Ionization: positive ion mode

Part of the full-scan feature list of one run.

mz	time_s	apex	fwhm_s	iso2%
102.014	332	7.1e0	4	-
159.966	333	2.3e1	4	-
835.269	333	1.4e1	4	-
102.019	333	1.0e1	4	-
199.988	333	7.1e0	5	-
112.017	335	2.6e1	11	-
139.988	335	1.3e1	6	-
110.022	337	1.5e1	7	-
156.975	337	1.6e1	8	-
130.011	337	9.1e0	6	-
169.976	338	1.7e1	5	-
143.956	338	1.2e1	4	-
115.967	339	1.9e1	17	-
494.132	339	8.1e0	3	-
158.000	339	2.0e1	5	-
100.512	340	1.0e1	4	-
111.519	342	8.4e0	9	-
154.995	342	1.8e1	5	-
331.084	342	1.1e1	3	-
112.518	343	8.1e0	4	-
115.965	343	1.6e1	4	-
100.509	343	1.4e1	11	-
771.215	344	3.1e1	5	-
156.968	344	1.1e1	7	-
773.254	344	9.6e0	4	-
117.929	345	9.4e0	5	-
158.005	345	2.2e1	6	-
110.019	345	1.9e1	14	-
412.041	346	3.5e1	4	-
111.986	346	2.1e1	17	-
112.959	346	1.4e1	12	-
159.966	347	1.6e1	9	-
199.996	347	6.1e0	6	-
139.019	347	3.0e0	3	-
171.996	349	1.9e1	10	-
110.517	349	4.1e0	4	-
102.034	349	3.0e0	3	-
755.258	350	6.1e0	4	-
114.975	350	1.4e1	6	-
117.940	350	9.1e0	4	-
143.964	351	1.1e1	9	-
761.232	351	5.1e0	3	-
156.974	352	1.3e1	7	-
165.020	352	1.0e1	4	-
130.008	352	6.1e0	3	-
237.961	353	3.0e1	4	-
831.221	354	1.7e1	5	-
121.029	354	1.3e1	3	-
233.983	354	1.1e1	4	-
117.959	354	1.1e1	4	-
112.962	355	1.2e1	3	-
113.018	355	7.1e0	9	-
415.150	355	4.1e0	4	-
137.059	356	1.2e1	4	-
112.518	356	5.9e0	5	-
115.964	356	1.4e1	2	-
154.986	357	1.9e1	5	-
199.991	357	9.1e0	10	-
130.003	357	8.1e0	6	-
110.016	358	2.2e1	4	-
159.966	358	1.8e1	15	-
1278.815	358	4.1e0	5	-
100.508	358	1.5e1	11	-
1477.999	358	4.1e0	4	-
1707.813	359	5.1e0	3	-
112.017	360	2.7e1	25	-
193.118	361	5.1e0	5	-
275.893	361	8.1e0	6	-
469.119	362	2.0e1	3	-
114.969	362	1.3e1	3	-
111.521	362	1.1e1	11	-
127.971	362	5.5e0	3	-
158.007	362	2.0e1	9	-
145.931	362	1.4e1	6	-
169.975	364	1.6e1	5	-
241.891	364	1.1e1	3	-
110.021	365	2.4e1	7	-
115.964	365	1.9e1	7	-
113.017	365	5.3e0	6	-
331.087	365	1.8e1	4	-
111.521	366	1.2e1	7	-
258.886	366	1.1e1	4	-
155.974	366	6.6e0	2	-
102.023	366	7.1e0	3	-
154.999	368	1.6e1	7	-
759.214	368	6.1e0	3	-
259.890	368	3.0e0	6	-
1048.356	369	8.1e0	4	-
241.890	370	1.9e1	5	-
145.940	370	1.5e1	5	-
112.016	371	2.9e1	9	-
110.019	372	2.4e1	11	-
184.991	372	1.2e1	6	-
169.976	372	2.0e1	5	-
182.985	373	1.2e1	4	-
117.931	373	8.1e0	12	-
115.075	374	8.7e0	3	-
143.961	374	1.2e1	4	-
156.972	375	1.3e1	5	-
112.962	375	1.3e1	11	-
115.968	375	2.0e1	4	-
111.982	376	3.3e1	7	-
158.002	377	1.8e1	4	-
131.966	377	5.1e0	7	-
430.126	377	2.9e1	5	-
159.967	377	1.6e1	7	-
112.518	377	5.1e0	9	-
481.314	378	1.8e1	4	-
145.932	379	2.0e1	8	-
241.886	379	1.7e1	8	-
482.328	379	7.2e0	3	-
102.011	379	6.1e0	4	-
669.180	380	3.0e1	4	-
159.964	380	2.0e1	4	-
144.983	381	5.1e0	4	-
171.996	381	2.1e1	17	-
102.016	381	6.9e0	6	-
154.983	382	1.9e1	6	-
113.017	382	7.0e0	3	-
115.966	383	2.3e1	6	-
110.018	383	2.3e1	7	-
100.014	383	4.1e0	8	-
187.967	383	7.1e0	4	-
874.172	384	3.6e1	4	-
547.280	384	2.8e1	4	-
255.216	384	2.0e1	3	-
112.018	384	2.8e1	7	-
177.057	384	2.7e1	4	-
145.935	384	1.2e1	6	-
149.952	385	1.0e1	3	-
102.037	385	6.1e0	6	-
110.021	386	2.1e1	8	-
102.011	386	9.1e0	4	-
126.967	386	6.1e0	4	-
117.940	386	1.2e1	3	-
129.950	386	7.1e0	4	-
100.512	387	2.0e1	3	-
284.068	387	5.1e0	4	-
163.102	387	4.1e0	5	-
112.015	388	3.8e1	5	-
147.971	388	4.1e0	6	-
184.978	388	1.8e1	5	-
176.972	389	8.6e0	3	-
112.515	389	6.1e0	4	-
102.124	389	2.0e0	3	-
156.983	389	8.1e0	5	-
139.031	389	3.0e0	3	-
182.965	390	1.2e1	6	-
102.014	390	6.8e0	5	-
111.520	391	1.0e1	8	-
153.129	391	6.1e0	4	-
979.371	391	3.0e0	4	-
169.980	392	1.9e1	10	-
236.947	392	1.1e1	5	-
1463.827	392	2.0e0	4	-
116.971	392	2.0e0	4	-
110.017	393	2.4e1	5	-
303.899	393	1.1e1	4	-
114.983	393	7.1e0	5	-
117.934	393	8.1e0	8	-
138.968	394	3.0e0	6	-
156.965	394	1.2e1	3	-
158.004	395	1.9e1	5	-
282.912	395	4.6e0	5	-
101.507	395	4.1e0	3	-
112.518	395	8.1e0	6	-
100.013	396	5.1e0	8	-
241.885	396	1.2e1	6	-
1461.581	396	4.1e0	9	-
271.224	396	4.1e0	5	-
154.994	397	1.6e1	5	-
114.976	397	1.3e1	6	-
142.978	397	6.1e0	6	-
802.320	397	5.1e0	5	-
153.976	398	5.4e0	5	-
453.810	398	3.0e0	3	-
115.967	398	2.0e1	15	-
158.008	398	1.7e1	9	-
315.232	399	6.1e0	4	-
171.152	399	4.1e0	3	-
100.509	400	1.9e1	16	-
171.991	400	1.5e1	4	-
110.518	400	5.1e0	9	-
112.961	401	1.3e1	12	-
111.522	401	1.2e1	3	-
154.989	401	2.3e1	4	-
113.015	401	7.1e0	4	-
129.951	401	6.1e0	4	-
153.958	401	2.0e0	3	-
156.966	402	1.8e1	2	-
101.015	402	4.1e0	2	-
169.980	402	2.3e1	7	-
139.987	403	1.6e1	5	-
182.967	403	1.0e1	6	-
127.964	403	4.1e0	4	-
159.965	404	1.7e1	5	-
156.971	405	1.2e1	3	-
116.970	405	4.1e0	4	-
110.525	405	5.1e0	4	-
303.890	406	1.1e1	4	-
